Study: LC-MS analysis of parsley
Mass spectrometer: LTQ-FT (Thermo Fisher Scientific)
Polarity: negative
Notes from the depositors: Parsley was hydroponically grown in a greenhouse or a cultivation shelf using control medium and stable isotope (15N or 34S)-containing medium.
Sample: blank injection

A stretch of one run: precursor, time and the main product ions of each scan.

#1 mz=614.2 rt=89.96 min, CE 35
> 40 % at m/z 517.4 / 533.2 / 567.7 / 577.9 / 581.0 / 592.8 / 595.2 / 598.7.
10–40 % at m/z 243.0 / 316.3 / 374.1 / 483.6 / 500.6 / 502.1 / 518.2 / 540.2 / 541.9 / 542.5 / 543.5 / 545.5 / 552.5 / 570.6 / 575.4 / 581.9 / 587.0 / 597.1 / 599.9 / 610.4.
≤ 10 % at m/z 568.5.

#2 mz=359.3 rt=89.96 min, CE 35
> 40 % at m/z 341.3.
≤ 10 % at m/z 343.4.

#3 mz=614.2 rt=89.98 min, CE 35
> 40 % at m/z 595.8.
10–40 % at m/z 250.3 / 458.1 / 499.5 / 529.8 / 538.1 / 551.2 / 564.3 / 568.0 / 570.6 / 596.8 / 604.8.
≤ 10 % at m/z 274.1 / 340.2 / 341.4 / 376.0 / 380.4 / 387.6 / 402.0 / 469.4 / 482.2 / 510.1 / 512.1 / 525.3 / 546.8 / 554.5 / 555.8 / 569.6 / 572.1 / 575.9 / 578.5 / 590.9.

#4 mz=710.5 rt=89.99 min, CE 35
> 40 % at m/z 279.4.
10–40 % at m/z 280.3.
≤ 10 % at m/z 387.2 / 429.2 / 447.4 / 448.3 / 594.7 / 624.3 / 651.1 / 664.3 / 688.1 / 692.3 / 693.3 / 700.6.

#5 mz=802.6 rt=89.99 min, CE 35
> 40 % at m/z 743.7.
10–40 % at m/z 661.3 / 742.4 / 757.6 / 759.3 / 767.5 / 786.4.
≤ 10 % at m/z 255.7 / 333.4 / 437.6 / 553.0 / 553.9 / 659.4 / 760.6 / 762.5 / 765.6 / 785.1 / 795.4.

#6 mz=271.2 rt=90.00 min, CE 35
> 40 % at m/z 225.1 / 253.2.
10–40 % at m/z 227.2.
≤ 10 % at m/z 169.1 / 205.0 / 212.8 / 228.0 / 229.0 / 235.4 / 242.7 / 254.9.

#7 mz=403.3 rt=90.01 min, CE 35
> 40 % at m/z 387.4.
10–40 % at m/z 341.4 / 359.1 / 389.3.
≤ 10 % at m/z 151.1 / 196.1 / 202.9 / 295.3 / 343.3 / 369.2.

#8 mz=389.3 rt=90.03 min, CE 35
> 40 % at m/z 371.3.
10–40 % at m/z 372.4 / 373.5.
≤ 10 % at m/z 343.2 / 353.5.

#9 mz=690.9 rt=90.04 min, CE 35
> 40 % at m/z 582.1 / 644.9 / 672.6 / 690.7.
10–40 % at m/z 446.6 / 557.2 / 594.4 / 622.1 / 629.3 / 655.3 / 656.6 / 673.6 / 674.9.
≤ 10 % at m/z 367.1 / 561.3 / 562.6 / 584.8.

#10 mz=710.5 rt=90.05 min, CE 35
> 40 % at m/z 279.3.
10–40 % at m/z 280.4.
≤ 10 % at m/z 387.3 / 388.4 / 447.4 / 448.5 / 543.2 / 549.5 / 581.3 / 655.7 / 664.1 / 664.8 / 666.5 / 689.1 / 692.0 / 692.8 / 710.8.

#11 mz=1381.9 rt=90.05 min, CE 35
> 40 % at m/z 1381.5.

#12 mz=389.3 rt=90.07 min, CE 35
> 40 % at m/z 371.3.
10–40 % at m/z 372.4 / 373.4.
≤ 10 % at m/z 343.3.
